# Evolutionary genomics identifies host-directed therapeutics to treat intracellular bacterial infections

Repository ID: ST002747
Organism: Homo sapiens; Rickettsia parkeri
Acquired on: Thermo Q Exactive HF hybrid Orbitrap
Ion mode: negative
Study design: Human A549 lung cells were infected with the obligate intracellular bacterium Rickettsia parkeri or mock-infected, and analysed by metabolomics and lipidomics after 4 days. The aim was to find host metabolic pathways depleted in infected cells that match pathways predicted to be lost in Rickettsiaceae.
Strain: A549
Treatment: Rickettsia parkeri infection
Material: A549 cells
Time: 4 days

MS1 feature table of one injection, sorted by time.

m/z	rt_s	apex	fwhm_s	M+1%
867.6323	382	2.4e5	4	-
1499.1562	382	2.4e5	7	-
1432.0778	382	2.2e5	4	-
1444.0750	382	2.1e5	5	89
311.1685	382	7.4e5	10	20
327.2330	382	3.7e5	293	-
592.5312	382	3.6e5	4	-
682.5058	382	3.0e5	5	54
890.6396	382	2.6e5	4	-
885.5809	382	2.2e5	5	63
421.4050	383	1.7e6	5	29
804.2938	383	1.4e6	5	31
1522.1589	383	5.7e5	6	95
801.2946	383	4.6e5	4	46
1470.0954	383	3.4e5	5	85
813.5422	383	2.5e5	6	-
699.5216	383	1.1e6	4	-
301.7926	383	6.9e5	5	-
441.3947	383	2.5e5	5	-
353.2000	383	2.2e5	8	-
1456.0968	383	2.0e5	7	-
685.5058	384	7.8e5	4	49
416.3098	384	3.3e5	74	-
756.5907	384	2.0e5	10	-
1433.0774	384	2.0e5	3	-
301.7888	384	7.4e5	8	-
732.5466	384	6.9e5	6	-
750.9285	384	2.9e5	4	47
750.1816	384	2.8e5	4	53
884.6369	384	2.5e5	10	56
736.3669	384	2.3e5	4	-
434.3377	384	2.0e5	4	-
908.6413	384	1.8e5	13	-
1455.0919	385	5.2e5	6	-
1428.0794	385	5.1e5	5	96
778.5998	385	4.0e5	6	55
1482.0936	385	3.0e5	5	-
1494.0902	385	2.8e5	6	102
771.5643	385	2.7e5	8	-
1082.8189	385	2.7e5	7	-
1101.7171	385	2.0e5	5	-
1502.0931	385	1.6e6	4	96
896.6403	385	1.1e6	6	-
1478.0947	385	8.0e5	5	111
676.5279	385	7.3e5	6	51
832.5493	385	4.5e5	5	-
754.5605	385	4.4e5	7	-
935.5969	385	2.9e5	4	-
1562.1500	385	2.4e5	4	127
745.5503	385	1.9e5	4	-
596.5464	385	1.9e5	13	-
1528.1065	385	1.9e5	3	80
1548.1723	385	1.7e5	10	-
607.4576	385	1.9e5	4	-
674.3500	386	8.0e5	4	32
1520.1091	386	3.5e5	5	101
898.6460	386	2.1e5	6	-
1052.6936	386	2.0e5	4	71
1535.1855	386	1.9e5	2	80
770.5619	386	1.1e6	8	-
882.6237	386	6.9e5	5	-
1512.1348	386	4.7e5	4	92
803.6321	386	4.7e5	4	-
1538.1509	386	3.4e5	8	99
853.6095	386	3.3e5	4	-
708.5212	386	2.9e5	4	51
833.5518	386	2.2e5	6	-
843.6655	387	1.3e6	5	50
780.5552	387	1.1e6	5	-
829.6492	387	8.6e5	4	-
711.5215	387	8.0e5	5	-
817.6477	387	7.2e5	4	47
922.6555	387	2.5e5	12	-
684.4328	387	1.8e5	21	54
856.6458	387	1.0e6	5	54
301.7952	387	3.7e5	3	-
810.4047	387	2.4e5	4	-
826.3989	388	3.1e5	5	-
796.3878	388	2.6e5	5	52
813.3848	388	1.8e5	3	-
1488.1365	388	4.2e5	5	80
802.5709	388	4.0e5	4	-
864.6137	388	2.0e5	4	-
756.5554	389	1.5e6	10	49
803.5944	389	8.1e5	5	-
878.6287	389	2.4e5	4	-
879.6297	389	2.3e5	6	-
746.5698	389	1.8e5	4	-
223.0278	389	4.4e5	5	-
1099.2718	389	2.2e5	4	93
734.3715	389	9.5e5	4	33
748.3873	389	8.9e5	4	46
239.0593	389	3.4e5	5	-
812.3830	389	2.7e5	5	-
1514.1505	390	5.4e5	9	88
1490.1481	390	3.1e5	4	67
1594.2049	390	2.3e5	3	91
915.6153	390	2.0e5	10	-
866.4658	391	2.6e5	6	-
772.5864	392	6.9e5	5	54
1540.1636	392	4.4e5	5	83
599.4896	392	2.8e5	4	53
849.5972	392	2.3e5	8	63
795.6352	392	1.8e5	6	74
301.7954	392	4.1e5	6	-
914.6122	392	3.9e5	8	-
852.4497	392	2.5e5	7	-
779.5775	392	2.3e5	5	-
852.6605	392	2.2e5	8	56
928.6273	393	3.8e5	8	51
301.7907	393	5.5e5	5	-
795.5750	394	1.7e6	8	-
658.5061	394	3.2e5	5	36
1556.1625	395	1.7e6	4	108
333.2799	395	1.9e5	36	-
611.4897	395	1.2e6	11	42
1496.1057	395	2.2e5	4	71
522.5252	395	2.1e5	4	-
657.5108	395	1.9e5	4	-
675.5211	396	1.1e6	4	-
661.5053	396	6.9e5	4	50
796.5787	396	5.0e5	9	22
850.4352	396	2.4e5	5	-
818.5882	396	1.9e5	11	-
1538.1154	396	6.3e5	4	110
608.4901	396	6.0e5	5	29
1582.1777	396	5.7e5	5	99
720.3357	396	2.0e5	7	-
819.6325	397	5.2e5	7	39
850.5595	397	3.9e5	4	61
836.5436	397	2.0e5	3	42
1163.7516	397	3.1e5	6	78
1566.1833	398	2.6e5	5	91
585.5217	398	1.3e6	3	33
818.6292	398	1.2e6	6	-
764.5604	398	1.1e6	8	54
558.5027	398	2.8e5	3	58
954.6443	398	2.7e5	4	50
636.5190	398	2.5e5	8	-
601.4611	398	2.1e5	6	-
725.3337	399	3.7e5	6	-
1277.8459	399	3.6e5	4	69
839.6299	399	3.4e5	3	-
721.3323	399	2.5e5	6	-
740.3490	399	2.0e5	6	-
800.5448	399	1.7e5	3	-
687.5211	399	1.5e6	4	46
830.6299	399	1.2e6	4	50
684.5222	399	7.0e5	4	57
896.6406	399	5.0e5	6	60
714.3019	399	4.9e5	3	34
820.5895	399	4.4e5	4	56
339.1999	399	4.3e5	11	31
940.6278	399	2.4e5	6	-
1590.1810	399	2.3e5	4	125
798.5993	399	2.0e5	9	-
786.5312	399	2.0e5	4	-
796.6334	399	1.8e5	5	-
600.5137	400	1.6e6	3	37
898.6561	400	1.5e6	10	48
634.5059	400	1.0e6	10	48
884.6384	400	9.3e5	10	65
607.5429	400	9.2e5	5	39
882.6632	400	8.9e5	6	58
855.6242	400	8.8e5	10	-
311.1686	400	8.7e5	4	18
265.1479	400	8.2e5	5	16
816.6142	400	7.3e5	4	-
325.1841	400	7.0e5	5	20
880.6445	400	4.3e5	11	65
309.1736	400	4.1e5	3	-
678.5299	400	3.9e5	4	-
866.6307	400	3.2e5	12	-
704.5120	400	2.8e5	4	53
297.1529	400	2.8e5	5	-
628.4815	400	2.7e5	4	61
1532.1620	400	2.7e5	4	100
598.5170	400	2.3e5	5	-
675.3909	400	2.0e5	3	-
673.4826	400	1.9e5	6	-
855.6665	400	1.3e6	6	-
564.5361	400	7.2e5	4	-
816.5768	400	4.9e5	7	56
1559.1814	400	4.9e5	5	63
871.6822	400	4.5e5	6	-
1542.1804	400	3.8e5	5	-
724.3309	400	1.0e6	5	-
739.3505	400	9.8e5	5	-
653.5325	400	5.3e5	15	-
1522.1207	400	3.8e5	4	100
1310.0963	401	4.7e5	3	80
1541.1663	401	2.1e5	6	-
829.3750	401	1.8e5	4	-
1555.2161	402	3.6e5	5	119
854.6300	402	1.5e6	6	-
807.5511	402	4.2e5	8	-
1501.1335	402	3.3e5	5	-
716.5548	402	3.1e5	13	-
489.3815	402	2.5e5	4	-
1498.1223	403	1.3e6	6	-
840.6150	403	9.8e5	5	50
666.3644	403	7.0e5	4	45
608.5653	403	3.9e5	4	43
1540.1629	403	2.7e5	5	-
829.6463	403	2.7e5	7	-
1076.8317	403	2.4e5	7	-
416.0220	403	2.4e5	6	-
488.3781	404	9.2e5	4	-
812.3840	404	9.2e5	4	32
826.3988	404	8.4e5	4	34
734.3722	404	4.0e5	4	38
594.5474	404	3.1e5	4	-
1585.1973	404	2.2e5	7	-
824.4211	404	1.9e5	3	-
1499.1258	404	1.2e6	6	52
301.7905	404	4.8e5	7	-
809.3852	404	2.6e5	4	-
819.6395	404	2.0e5	5	-
828.5668	404	1.9e5	6	-
1512.0982	404	3.9e5	6	82
744.9244	404	3.8e5	3	-
808.5543	404	2.4e5	7	-
256.0829	404	2.4e5	9	-
1077.8333	404	2.3e5	5	-
1524.1340	405	3.7e5	7	92
445.3539	405	2.5e5	13	32
929.6080	405	2.3e5	7	53
826.5600	405	1.1e6	8	49
782.5714	405	1.1e6	6	51
492.3622	405	1.1e6	41	-
1516.1344	405	3.9e5	5	113
812.5439	406	4.7e5	9	51
797.3926	406	3.2e5	4	27
493.3593	406	2.5e5	38	-
654.4970	406	5.7e5	5	40
1543.2132	406	3.8e5	4	99
843.6649	407	1.3e6	6	49
650.5738	407	2.5e5	6	42
796.3889	407	7.2e5	5	-
810.4054	408	7.6e5	5	45
804.6167	408	1.1e6	4	52
790.5984	408	7.3e5	5	48
748.3665	408	5.2e5	6	44
409.4051	408	5.1e5	5	29
889.7030	408	4.3e5	5	51
840.6604	408	2.2e5	8	-
882.6619	408	8.3e5	7	51
869.6443	408	5.0e5	4	-
866.6750	408	4.3e5	4	57
852.5755	408	3.1e5	5	53
839.6298	408	2.6e5	5	-
838.5590	408	2.2e5	3	-
680.5121	409	3.1e5	5	-
1103.7331	409	2.0e5	6	90
875.6879	409	1.8e5	5	-
898.6121	409	3.2e5	5	-
1542.1791	409	2.8e5	6	85
740.5616	410	1.3e6	7	42
868.6458	410	5.7e5	6	-
833.6041	410	3.8e5	4	-
912.6308	410	3.7e5	5	62
906.6609	410	2.1e5	10	-
843.6289	410	8.1e5	4	-
732.5563	410	3.8e5	5	44
633.6198	410	3.3e5	5	56
861.6427	411	3.2e5	9	-
858.6492	411	2.3e5	3	-
1550.1824	411	2.2e5	6	-
1578.2413	411	2.2e5	4	92
809.6022	411	2.0e5	10	-
683.5268	412	1.3e6	4	59
888.6334	412	2.1e5	7	-
669.5112	412	8.6e5	5	49
1494.9417	412	4.2e5	5	80
789.6142	413	1.0e6	4	49
813.6144	413	7.9e5	6	53
802.5766	413	6.3e5	6	70
1524.1692	413	4.3e5	4	99
666.5114	413	3.1e5	4	67
840.4154	413	2.7e5	4	57
874.6171	413	2.6e5	5	59
1129.7487	413	2.6e5	4	57
854.4309	413	2.6e5	4	46
732.5927	413	2.2e5	5	47
564.5554	413	1.9e5	5	-
1551.1922	413	1.8e5	6	-
1500.1753	413	6.6e5	4	98
857.6806	413	6.0e5	5	-
862.6774	413	4.8e5	6	-
873.6776	413	4.3e5	5	83
925.6751	413	3.0e5	12	-
937.6130	413	2.4e5	4	61
734.3719	413	2.2e5	4	-
883.6961	413	2.1e5	5	87
608.5650	413	1.9e5	6	-
1506.1269	414	5.5e5	4	100
847.6595	414	4.7e5	5	-
843.6642	414	2.7e5	5	-
1317.1184	414	2.2e5	4	-
710.5419	414	1.9e5	5	-
886.6562	414	4.3e5	7	-
301.7946	414	4.0e5	4	-
758.4280	414	3.2e5	5	39
626.5739	414	2.6e5	5	-
889.6377	414	2.2e5	4	-
723.5363	414	2.1e5	6	72
695.5268	414	2.1e5	5	56
918.3041	415	4.2e5	5	39
820.5494	415	2.7e5	6	42
824.4203	415	2.2e5	4	-
904.2876	415	2.0e5	4	43
911.6594	415	1.8e5	12	-
563.5520	415	3.2e5	5	-
709.5421	415	2.6e5	4	-
848.6627	415	2.5e5	6	-
815.5597	415	2.3e5	6	-
301.7864	415	2.2e5	11	-
612.5592	415	2.2e5	5	42
606.5588	415	1.6e6	5	43
861.6755	415	9.0e5	6	-
599.5297	415	8.4e5	5	39
834.5658	415	6.0e5	7	59
924.6733	415	4.5e5	11	-
782.5707	415	3.6e5	5	50
629.5487	415	3.3e5	5	36
798.3683	415	2.5e5	5	41
1318.1217	415	2.2e5	4	44
1526.1891	416	6.9e5	7	99
858.6207	416	3.9e5	7	-
652.5634	416	2.8e5	4	-
784.3525	416	2.0e5	4	-
1291.8628	416	5.5e5	5	67
647.5864	416	4.1e5	6	42
1178.7791	416	3.2e5	6	95
910.6556	416	2.8e5	12	-
1552.2005	416	1.8e5	9	103
1192.7942	417	1.1e6	5	66
758.6069	417	2.0e5	6	-
815.6300	417	1.1e6	7	-
1166.7774	417	3.5e5	5	64
821.6397	417	3.1e5	7	-
1592.2587	418	2.2e5	4	104
1029.7184	418	1.7e5	8	76
914.6494	419	6.5e5	6	51
900.6319	419	6.5e5	5	54
835.6573	419	4.4e5	5	-
835.6180	419	5.0e5	5	64
950.6877	419	3.5e5	6	57
796.3893	419	2.1e5	5	-
808.5967	419	3.1e5	6	-
685.5423	420	6.2e5	5	-
870.6682	420	6.1e5	5	47
882.6614	420	5.6e5	7	-
688.5173	420	3.4e5	5	-
239.0594	420	3.2e5	4	-
810.4049	420	2.9e5	4	36
936.6712	420	2.2e5	7	64
887.6886	420	1.3e6	5	62
873.6749	420	7.3e5	4	60
1502.1903	420	6.0e5	4	103
223.0279	420	4.5e5	4	-
661.4980	420	3.8e5	4	-
1191.7829	420	3.1e5	5	-
598.5170	420	2.1e5	9	-
909.6814	420	2.0e5	5	-
313.0786	420	1.8e5	6	-
671.5267	421	3.7e5	5	57
868.6461	421	3.6e5	6	-
508.3496	421	2.6e5	11	35
894.6605	421	2.5e5	5	65
883.6589	421	2.4e5	6	-
699.5900	421	1.8e5	6	55
810.5648	422	1.0e6	4	51
796.5500	422	4.0e5	5	55
823.6074	422	3.8e5	11	-
791.5574	422	3.5e5	4	38
1528.2099	422	3.5e5	5	90
908.6782	422	3.2e5	5	-
394.2628	422	3.0e5	9	-
1480.1087	422	2.3e5	3	88
813.5387	422	2.2e5	4	-
1484.1420	422	2.0e5	4	92
758.5714	422	1.2e6	7	44
1458.1274	422	8.3e5	4	85
705.5783	422	2.9e5	5	-
671.5590	422	2.8e5	4	35
841.6448	422	2.6e5	7	-
641.5494	422	2.4e5	4	39
711.5585	422	2.1e5	5	-
367.2439	422	1.8e5	7	-
702.6046	423	3.0e5	5	-
843.6619	423	1.8e5	4	-
1060.8364	424	2.8e5	5	73
847.6475	424	2.7e5	5	-
1541.2361	424	1.7e6	4	83
766.5765	424	1.3e6	6	52
886.7003	424	3.1e5	5	-
710.5377	424	2.5e5	5	45
688.5886	424	2.1e5	7	46
804.5920	425	1.2e6	5	51
